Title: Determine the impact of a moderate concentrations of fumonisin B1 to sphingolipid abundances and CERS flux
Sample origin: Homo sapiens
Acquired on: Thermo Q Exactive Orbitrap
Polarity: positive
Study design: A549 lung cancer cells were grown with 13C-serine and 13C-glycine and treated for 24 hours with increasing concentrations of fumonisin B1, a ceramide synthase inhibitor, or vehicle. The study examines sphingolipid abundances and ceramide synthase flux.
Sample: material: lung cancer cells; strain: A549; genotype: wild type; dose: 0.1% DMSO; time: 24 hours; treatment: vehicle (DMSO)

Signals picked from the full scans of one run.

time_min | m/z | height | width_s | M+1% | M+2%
10.75 | 840.650 | 2.0e5 | 4 | - | -
10.75 | 1763.179 | 1.7e5 | 4 | - | -
10.76 | 759.714 | 8.6e5 | 25 | - | -
10.76 | 549.524 | 7.1e5 | 6 | 39 | -
10.76 | 637.519 | 2.4e5 | 4 | - | -
10.76 | 926.667 | 2.1e5 | 5 | - | -
10.77 | 880.591 | 1.5e6 | 5 | 54 | 46
10.77 | 568.566 | 4.6e5 | 5 | 42 | -
10.77 | 573.522 | 4.3e5 | 5 | - | -
10.77 | 531.514 | 3.2e5 | 8 | - | -
10.77 | 788.535 | 1.7e5 | 3 | - | -
10.77 | 833.515 | 1.6e5 | 8 | - | -
10.78 | 739.522 | 1.4e6 | 6 | 45 | 11
10.78 | 912.596 | 1.4e6 | 5 | 57 | 25
10.78 | 873.549 | 1.0e6 | 4 | 44 | -
10.78 | 895.531 | 8.5e5 | 4 | 50 | 17
10.78 | 714.280 | 3.9e5 | 4 | - | -
10.78 | 736.513 | 3.0e5 | 5 | - | -
10.78 | 642.317 | 2.1e5 | 6 | - | -
10.78 | 917.513 | 1.6e5 | 2 | - | -
10.78 | 796.585 | 1.5e5 | 4 | - | -
10.78 | 841.578 | 1.5e5 | 5 | - | -
10.79 | 890.575 | 1.9e6 | 5 | 53 | 16
10.79 | 650.512 | 7.9e5 | 5 | 45 | -
10.79 | 739.506 | 7.6e5 | 5 | 43 | -
10.79 | 623.386 | 5.6e5 | 4 | 55 | -
10.79 | 566.551 | 4.6e5 | 6 | - | -
10.79 | 736.527 | 3.8e5 | 5 | 50 | -
10.79 | 695.444 | 3.7e5 | 5 | 48 | -
10.79 | 761.503 | 2.9e5 | 4 | - | -
10.79 | 825.538 | 2.6e5 | 6 | - | -
10.79 | 737.502 | 2.2e5 | 5 | - | -
10.79 | 934.578 | 2.1e5 | 4 | - | -
10.79 | 711.476 | 2.1e5 | 4 | - | -
10.79 | 862.580 | 2.0e5 | 9 | - | -
10.79 | 972.803 | 1.6e5 | 4 | - | -
10.80 | 858.280 | 2.3e5 | 5 | - | -
10.80 | 841.555 | 1.7e5 | 4 | - | -
10.81 | 810.528 | 1.1e6 | 5 | 82 | 54
10.81 | 835.520 | 7.9e5 | 6 | 45 | -
